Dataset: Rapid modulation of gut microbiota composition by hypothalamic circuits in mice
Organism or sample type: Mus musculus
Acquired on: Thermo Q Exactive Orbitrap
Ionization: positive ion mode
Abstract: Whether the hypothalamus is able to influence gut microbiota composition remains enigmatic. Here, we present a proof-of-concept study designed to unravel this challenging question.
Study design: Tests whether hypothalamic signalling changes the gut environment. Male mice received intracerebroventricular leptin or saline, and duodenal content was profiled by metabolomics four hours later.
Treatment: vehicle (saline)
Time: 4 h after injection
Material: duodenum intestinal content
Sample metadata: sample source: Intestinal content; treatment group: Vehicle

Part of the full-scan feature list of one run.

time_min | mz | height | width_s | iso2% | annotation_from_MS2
21.35 | 83.0604 | 4.0e7 | 29 | - |
21.40 | 83.0603 | 3.9e7 | 10 | - |
21.45 | 151.0614 | 2.3e6 | 42 | - | C6H7N4O+
21.45 | 105.0423 | 2.1e6 | 13 | - |
21.77 | 89.1073 | 2.8e6 | 13 | - |
22.04 | 83.0604 | 4.1e7 | 55 | - |
22.04 | 132.1019 | 9.7e6 | 13 | - |
22.04 | 95.0604 | 4.3e6 | 26 | - | C5H7N2+
22.04 | 116.0706 | 3.4e6 | 29 | - |
22.04 | 118.0862 | 3.4e6 | 80 | - |
22.04 | 151.0615 | 2.8e6 | 13 | - |
22.04 | 64.0160 | 2.3e6 | 52 | - |
22.04 | 74.0965 | 2.3e6 | 32 | - |
22.04 | 150.0583 | 1.6e6 | 19 | - | Methionine, C5H11NO2S [M+H]+
22.09 | 105.0424 | 2.1e6 | 45 | - | C4H6N2Na+
22.26 | 81.0448 | 9.9e6 | 16 | - |
22.31 | 95.0604 | 4.0e6 | 13 | - | C5H7N2+
22.31 | 100.0757 | 2.0e6 | 64 | - | C5H10NO+
22.47 | 151.0614 | 1.9e6 | 23 | - | C6H7N4O+
22.53 | 95.0604 | 3.7e6 | 29 | - | C5H7N2+
22.53 | 90.0550 | 2.3e6 | 64 | - |
22.58 | 116.0706 | 1.8e6 | 51 | - |
22.74 | 74.0965 | 2.3e6 | 32 | - |
22.90 | 83.0604 | 4.1e7 | 22 | - |
22.90 | 64.0160 | 2.4e6 | 45 | - |
22.90 | 105.0423 | 2.3e6 | 64 | - | C4H6N2Na+
22.90 | 74.0965 | 2.1e6 | 13 | - |
22.90 | 151.0614 | 2.1e6 | 19 | - | C6H7N4O+
23.01 | 83.0604 | 3.7e7 | 13 | - |
23.06 | 74.0965 | 2.2e6 | 26 | - |
23.06 | 100.0757 | 1.9e6 | 35 | - | C5H10NO+
23.27 | 132.1019 | 2.4e6 | 13 | - |
23.33 | 83.0604 | 3.8e7 | 16 | - |
23.33 | 151.0614 | 2.0e6 | 29 | - |
23.43 | 81.0449 | 8.7e6 | 16 | - |
23.49 | 64.0160 | 2.3e6 | 61 | - |
23.49 | 74.0965 | 2.3e6 | 19 | - |
23.49 | 105.0423 | 2.3e6 | 45 | - | C4H6N2Na+
23.70 | 95.0605 | 3.2e6 | 22 | - | C5H7N2+
23.70 | 74.0965 | 2.0e6 | 29 | - |
23.92 | 151.0614 | 1.9e6 | 26 | - | C6H7N4O+
23.92 | 116.0706 | 1.6e6 | 42 | - |
24.29 | 105.0423 | 1.9e6 | 16 | - |
24.45 | 90.0913 | 3.7e6 | 42 | - |
24.51 | 95.0603 | 4.2e6 | 13 | - | C5H7N2+
24.51 | 151.0614 | 1.9e6 | 35 | - | C6H7N4O+
24.56 | 132.1019 | 2.9e6 | 77 | - | C6H14NO2+
24.56 | 90.0550 | 2.2e6 | 42 | - |
24.83 | 105.0423 | 2.2e6 | 16 | - |
24.83 | 74.0965 | 1.9e6 | 52 | - |
24.83 | 90.0550 | 1.6e6 | 16 | - |
24.88 | 83.0604 | 5.1e7 | 45 | - |
24.88 | 81.0448 | 1.3e7 | 93 | - |
25.31 | 81.0448 | 1.5e7 | 23 | 1 |
25.31 | 132.1019 | 2.2e6 | 29 | - | C6H14NO2+
25.31 | 151.0614 | 1.8e6 | 36 | - | C6H7N4O+
25.31 | 90.0549 | 1.7e6 | 36 | - |
25.37 | 84.0637 | 2.6e6 | 39 | - |
25.37 | 105.0423 | 2.5e6 | 36 | - | C4H6N2Na+
25.37 | 64.0160 | 2.5e6 | 113 | - |
25.42 | 104.1070 | 3.0e6 | 13 | - | C5H14NO+
25.42 | 132.0767 | 1.6e6 | 13 | - |
25.64 | 83.0604 | 4.7e7 | 13 | - |
25.85 | 83.0604 | 4.9e7 | 19 | - |
25.85 | 132.1019 | 2.2e6 | 42 | - | C6H14NO2+
26.07 | 105.0423 | 2.8e6 | 68 | - | C4H6N2Na+
26.07 | 151.0614 | 1.7e6 | 45 | - | C6H7N4O+
26.12 | 83.0604 | 6.0e7 | 39 | - |
26.12 | 95.0604 | 6.8e6 | 110 | - | C5H7N2+
26.12 | 64.0160 | 2.6e6 | 22 | - |
26.12 | 144.9821 | 1.7e6 | 74 | - |
26.18 | 90.0550 | 1.9e6 | 71 | - |
26.34 | 84.0637 | 2.5e6 | 16 | - |
26.50 | 84.0637 | 3.0e6 | 22 | - |
26.66 | 83.0604 | 5.3e7 | 29 | - |
26.66 | 81.0448 | 1.7e7 | 38 | - | C4H5N2+
26.82 | 84.0637 | 2.7e6 | 16 | - |
26.82 | 132.1019 | 2.3e6 | 16 | - |
26.82 | 105.0423 | 2.1e6 | 16 | - |
26.92 | 84.0637 | 2.5e6 | 10 | - |
27.03 | 83.0604 | 6.1e7 | 16 | - |
27.08 | 90.0549 | 1.6e6 | 13 | - |
27.30 | 90.0913 | 4.1e6 | 116 | - |
27.30 | 151.0614 | 2.0e6 | 93 | - | C6H7N4O+
27.35 | 81.0448 | 1.8e7 | 48 | - | C4H5N2+
27.52 | 84.0637 | 3.3e6 | 23 | - |
27.62 | 95.0604 | 7.4e6 | 68 | - | C5H7N2+
27.68 | 90.0913 | 3.9e6 | 13 | - |
27.73 | 83.0603 | 7.1e7 | 19 | - |
27.94 | 132.1019 | 2.6e6 | 42 | - | C6H14NO2+
28.00 | 83.0604 | 8.7e7 | 13 | - |
28.10 | 81.0448 | 2.0e7 | 32 | - | C4H5N2+
28.10 | 95.0603 | 8.8e6 | 67 | - | C5H7N2+
28.10 | 90.0913 | 4.0e6 | 19 | - |
28.31 | 90.0913 | 4.0e6 | 90 | - |
28.31 | 100.0756 | 3.1e6 | 308 | - | C5H10NO+
28.31 | 84.0807 | 2.5e6 | 45 | - | C5H10N+
28.37 | 114.0662 | 1.0e7 | 128 | - | C4H8N3O+
28.37 | 132.1019 | 2.5e6 | 32 | - | C6H14NO2+
28.37 | 90.0549 | 1.6e6 | 83 | - |
